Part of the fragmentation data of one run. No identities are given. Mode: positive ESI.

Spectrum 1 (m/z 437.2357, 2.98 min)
BIG PEAKS, > 50 %: 437.2362
MID-SIZE PEAKS, 10–50 %: 120.0831, 378.8758
SMALL PEAKS, ≤ 10 %: 86.0967, 102.0948, 110.0730, 129.1025, 195.0903, 368.8859, 396.8791

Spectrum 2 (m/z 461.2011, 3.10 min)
BIG PEAKS, > 50 %: 461.1991
MID-SIZE PEAKS, 10–50 %: 459.1843
SMALL PEAKS, ≤ 10 %: 110.0715, 428.8512

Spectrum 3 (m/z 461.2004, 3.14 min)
BIG PEAKS, > 50 %: 461.2009
MID-SIZE PEAKS, 10–50 %: 459.1851
SMALL PEAKS, ≤ 10 %: 102.0924, 120.0829, 129.1042, 389.8599, 458.3313

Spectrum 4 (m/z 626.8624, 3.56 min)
BIG PEAKS, > 50 %: 624.0342
MID-SIZE PEAKS, 10–50 %: 623.0321, 625.3611
SMALL PEAKS, ≤ 10 %: 86.0971, 120.0809, 129.1036, 173.0820, 233.1638, 261.1589, 331.9524, 415.9773, 456.9889, 477.9914, 540.0075, 541.0075, 542.0152, 560.0191, 622.0236, 624.8542, 625.0381

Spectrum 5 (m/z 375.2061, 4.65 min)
BIG PEAKS, > 50 %: 375.2059
MID-SIZE PEAKS, 10–50 %: 373.1907
SMALL PEAKS, ≤ 10 %: 121.0508, 134.0581, 135.0638, 276.8882, 308.9095, 330.9265, 331.2160, 336.8958, 354.8871, 373.2610

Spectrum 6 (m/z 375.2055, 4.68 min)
BIG PEAKS, > 50 %: 375.2059
MID-SIZE PEAKS, 10–50 %: 373.1886
SMALL PEAKS, ≤ 10 %: 121.0501, 135.0665, 290.9062, 308.9106, 310.9130, 312.9098, 327.8920, 354.8878, 372.8863

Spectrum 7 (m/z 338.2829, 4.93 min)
BIG PEAKS, > 50 %: 338.2805
MID-SIZE PEAKS, 10–50 %: 226.1566, 308.9087, 312.9154
SMALL PEAKS, ≤ 10 %: 142.0882, 154.1334, 166.1353, 227.1586, 290.9038, 294.8959, 294.9228, 296.8998, 299.9132, 310.9153, 330.9228, 331.2140

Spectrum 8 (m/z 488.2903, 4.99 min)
BIG PEAKS, > 50 %: 488.2894
MID-SIZE PEAKS, 10–50 %: 368.8885, 428.8550, 446.8632
SMALL PEAKS, ≤ 10 %: 392.8307, 410.8429, 411.8401, 429.8544, 486.2738

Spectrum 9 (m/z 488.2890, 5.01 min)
BIG PEAKS, > 50 %: 488.2890
MID-SIZE PEAKS, 10–50 %: 428.8535, 446.8621
SMALL PEAKS, ≤ 10 %: 358.8646, 368.8869, 369.8863, 370.8796, 403.2408, 410.8460, 486.2679

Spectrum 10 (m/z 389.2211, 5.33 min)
BIG PEAKS, > 50 %: 389.2221
SMALL PEAKS, ≤ 10 %: 299.9100, 352.8708, 368.8805, 370.8797

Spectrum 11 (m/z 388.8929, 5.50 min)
BIG PEAKS, > 50 %: 85.0294, 359.8713, 370.8828
MID-SIZE PEAKS, 10–50 %: 290.8997, 310.9186, 329.8700, 368.8822, 387.2049

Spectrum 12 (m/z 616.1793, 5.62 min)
BIG PEAKS, > 50 %: 616.1774
MID-SIZE PEAKS, 10–50 %: 557.1640
SMALL PEAKS, ≤ 10 %: 498.1524, 540.0110, 555.1656, 558.1662, 559.1708, 614.1810

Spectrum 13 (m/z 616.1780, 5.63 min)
BIG PEAKS, > 50 %: 616.1780
MID-SIZE PEAKS, 10–50 %: 557.1646, 558.1668
SMALL PEAKS, ≤ 10 %: 498.1503, 555.1715, 559.1705, 614.1824

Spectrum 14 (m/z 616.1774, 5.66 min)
BIG PEAKS, > 50 %: 616.1779
MID-SIZE PEAKS, 10–50 %: 557.1646, 558.1675
SMALL PEAKS, ≤ 10 %: 498.1492, 555.1695, 559.1703, 614.1814

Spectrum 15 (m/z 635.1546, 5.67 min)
BIG PEAKS, > 50 %: 616.1775
MID-SIZE PEAKS, 10–50 %: 557.1574, 617.1805, 618.1840, 633.1833
SMALL PEAKS, ≤ 10 %: 437.1952, 558.1809, 574.1598, 614.1749, 615.1846, 628.1534, 632.1790, 635.1579

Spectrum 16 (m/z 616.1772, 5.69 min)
BIG PEAKS, > 50 %: 616.1775
MID-SIZE PEAKS, 10–50 %: 557.1641, 558.1669
SMALL PEAKS, ≤ 10 %: 498.1501, 555.1689, 559.1692, 614.1821

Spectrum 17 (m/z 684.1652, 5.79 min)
BIG PEAKS, > 50 %: 521.1404, 656.1708
MID-SIZE PEAKS, 10–50 %: 437.1969, 498.1518, 522.1449, 594.1679, 595.1745, 612.1763, 613.1782, 657.1744
SMALL PEAKS, ≤ 10 %: 438.2027, 453.1565, 499.1693, 519.1527, 520.1628, 523.1479, 536.1580, 539.1442, 551.1898, 579.1515, 592.1683, 593.1607, 596.1709, 616.1826, 638.1592, 639.1696, 646.1995, 654.1655, 658.1709, 681.4329, 682.4473

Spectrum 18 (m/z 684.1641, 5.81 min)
BIG PEAKS, > 50 %: 656.1689
MID-SIZE PEAKS, 10–50 %: 437.1991, 521.1422, 522.1426, 539.1453, 594.1707, 595.1747, 612.1835, 657.1716
SMALL PEAKS, ≤ 10 %: 119.0870, 386.1259, 438.1937, 498.1522, 499.1556, 519.1207, 523.1501, 540.1555, 579.1478, 593.1646, 594.1060, 596.1728, 613.1888, 616.1819, 638.1586, 646.1931, 654.1720, 658.1771, 680.4706, 681.4716

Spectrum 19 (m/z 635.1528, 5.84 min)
BIG PEAKS, > 50 %: 616.1781
MID-SIZE PEAKS, 10–50 %: 184.0753, 614.1847, 617.1825, 618.1772, 632.1735, 633.1777, 635.1546
SMALL PEAKS, ≤ 10 %: 437.1939, 532.4831, 557.1664, 573.1655, 604.1533

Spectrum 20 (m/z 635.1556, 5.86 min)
BIG PEAKS, > 50 %: 616.1765
MID-SIZE PEAKS, 10–50 %: 617.1834, 633.1801
SMALL PEAKS, ≤ 10 %: 557.1685, 558.1744, 614.1807, 618.1828, 632.1718, 635.1533

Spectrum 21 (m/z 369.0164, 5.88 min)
BIG PEAKS, > 50 %: 97.9686, 337.0734
MID-SIZE PEAKS, 10–50 %: 115.9793, 133.9889, 152.0006, 193.9489, 247.9339, 308.9052, 310.9136, 316.0688, 325.0760, 329.0596, 336.0852, 346.0804

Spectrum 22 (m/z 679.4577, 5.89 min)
BIG PEAKS, > 50 %: 679.4604
SMALL PEAKS, ≤ 10 %: 184.0745, 498.1465, 521.1373, 579.1460, 592.1575, 594.1666, 612.1934, 616.1764, 617.1683, 618.1735, 654.1718, 656.1661

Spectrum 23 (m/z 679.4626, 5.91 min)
BIG PEAKS, > 50 %: 679.4619
MID-SIZE PEAKS, 10–50 %: 656.1720
SMALL PEAKS, ≤ 10 %: 184.0730, 521.1447, 594.1682, 612.1827, 616.1744, 617.1740, 638.1523, 654.1816

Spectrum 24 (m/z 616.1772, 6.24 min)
BIG PEAKS, > 50 %: 616.1768
MID-SIZE PEAKS, 10–50 %: 557.1641
SMALL PEAKS, ≤ 10 %: 234.9966, 292.9246, 477.9902, 498.1627, 540.0095, 555.1686, 558.0220, 558.1636, 559.1659, 572.1527, 573.1568, 614.1832

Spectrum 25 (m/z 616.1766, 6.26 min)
BIG PEAKS, > 50 %: 616.1774
MID-SIZE PEAKS, 10–50 %: 557.1656, 558.1648, 614.1812
SMALL PEAKS, ≤ 10 %: 184.0739, 393.9773, 415.9806, 437.1928, 455.9840, 477.9988, 498.1480, 533.4407, 540.0090, 555.1735, 558.0251, 559.1611, 572.1530, 573.1539

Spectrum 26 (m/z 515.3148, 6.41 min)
BIG PEAKS, > 50 %: 459.2485
MID-SIZE PEAKS, 10–50 %: 104.1076, 146.9821, 313.2748, 460.2520
SMALL PEAKS, ≤ 10 %: 86.0974, 184.0743, 198.9707, 449.1982, 478.3257, 485.7784

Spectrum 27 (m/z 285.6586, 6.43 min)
BIG PEAKS, > 50 %: 184.0748
MID-SIZE PEAKS, 10–50 %: 86.0952, 104.1064, 112.9905, 125.0003, 131.0017, 136.9317, 149.0120, 154.9424, 162.9475, 172.9516, 180.9594, 190.9632, 198.9685, 210.9685, 216.9766, 228.9788, 246.9855, 258.0417, 260.9318, 269.9208
SMALL PEAKS, ≤ 10 %: 217.9907

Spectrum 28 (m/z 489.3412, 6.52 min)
BIG PEAKS, > 50 %: 489.3405
MID-SIZE PEAKS, 10–50 %: 269.2494, 419.1780
SMALL PEAKS, ≤ 10 %: 131.0861, 184.0736, 270.2522, 383.1614, 401.1690, 420.1885, 428.8509, 437.1909, 438.1935, 446.8658, 464.8741

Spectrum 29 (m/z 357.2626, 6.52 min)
BIG PEAKS, > 50 %: 357.2628
MID-SIZE PEAKS, 10–50 %: 255.2343
SMALL PEAKS, ≤ 10 %: 104.1066, 355.2850

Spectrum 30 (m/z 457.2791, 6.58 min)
BIG PEAKS, > 50 %: 457.2786

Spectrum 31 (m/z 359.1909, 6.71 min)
BIG PEAKS, > 50 %: 341.1797, 359.1918
MID-SIZE PEAKS, 10–50 %: 146.9975
SMALL PEAKS, ≤ 10 %: 115.9785, 128.9859, 148.0069, 163.0151, 166.0202, 183.0318, 201.0438, 203.0600, 207.0625, 223.0664, 228.0671, 236.0719, 247.0675, 254.0853, 262.9231, 265.0743, 266.0855, 320.8788, 339.1581, 341.1384, 342.1834, 343.1870

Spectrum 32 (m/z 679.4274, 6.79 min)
BIG PEAKS, > 50 %: 184.0746, 359.1901
MID-SIZE PEAKS, 10–50 %: 341.1797, 342.1828, 360.1956, 377.2009
SMALL PEAKS, ≤ 10 %: 185.0787, 283.2616, 359.1170, 361.2015, 375.1811, 377.1652, 378.2022, 379.2128, 600.2271, 632.3949

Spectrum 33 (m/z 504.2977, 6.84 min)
BIG PEAKS, > 50 %: 283.2647
MID-SIZE PEAKS, 10–50 %: 284.2685, 504.2977
SMALL PEAKS, ≤ 10 %: 102.0920, 380.3145

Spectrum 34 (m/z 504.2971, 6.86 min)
BIG PEAKS, > 50 %: 283.2643
MID-SIZE PEAKS, 10–50 %: 102.0924, 284.2679, 504.2968
SMALL PEAKS, ≤ 10 %: 206.0711, 380.3149

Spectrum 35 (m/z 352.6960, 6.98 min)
BIG PEAKS, > 50 %: 245.0704, 263.0797
MID-SIZE PEAKS, 10–50 %: 86.0962, 124.9999, 163.0163, 184.0714, 189.0439, 209.0490, 227.0605, 240.0981, 246.0772
SMALL PEAKS, ≤ 10 %: 171.0325, 199.0629, 207.0558, 228.0641, 245.0261, 264.0868, 320.8787, 331.2186

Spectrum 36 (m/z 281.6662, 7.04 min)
BIG PEAKS, > 50 %: 184.0744
MID-SIZE PEAKS, 10–50 %: 86.0955, 104.1078, 112.9906, 124.9987, 131.0032, 136.9319, 149.0118, 154.9433, 172.9554, 180.9583, 190.9630, 198.9695, 216.9794, 228.9790
SMALL PEAKS, ≤ 10 %: 98.9847, 105.1087, 118.9212, 139.0326, 162.9487, 163.0172, 167.0280, 181.9641, 185.0785, 192.9573, 193.9487, 199.9744, 210.9685, 217.9854, 242.9482, 244.0297, 269.9199

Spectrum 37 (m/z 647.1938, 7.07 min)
BIG PEAKS, > 50 %: 184.0745
MID-SIZE PEAKS, 10–50 %: 463.3035, 590.1658, 603.1671, 618.1705, 633.1818, 647.1979
SMALL PEAKS, ≤ 10 %: 286.9924, 339.2990, 509.3853, 588.1931, 591.1738, 618.6893, 634.1804

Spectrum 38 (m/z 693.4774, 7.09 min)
BIG PEAKS, > 50 %: 184.0743, 693.4750
SMALL PEAKS, ≤ 10 %: 185.0780

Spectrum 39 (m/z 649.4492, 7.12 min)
BIG PEAKS, > 50 %: 649.4496
MID-SIZE PEAKS, 10–50 %: 184.0743, 647.1992
SMALL PEAKS, ≤ 10 %: 509.3938, 590.1669, 603.1646, 616.1859, 617.6868, 618.1507, 633.1755, 634.1894, 646.2961, 647.4233, 647.6951

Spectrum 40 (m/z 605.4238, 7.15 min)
BIG PEAKS, > 50 %: 605.4254
MID-SIZE PEAKS, 10–50 %: 184.0747
SMALL PEAKS, ≤ 10 %: 342.3119, 506.2945, 562.3047

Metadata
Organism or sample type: Mus musculus
Instrument: impact
Preparation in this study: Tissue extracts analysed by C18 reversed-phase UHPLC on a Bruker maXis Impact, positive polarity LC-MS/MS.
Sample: treatment: Trichomonas colonization; material: vagina; method: C18 RP-UHPLC positive maXis Impact
MassIVE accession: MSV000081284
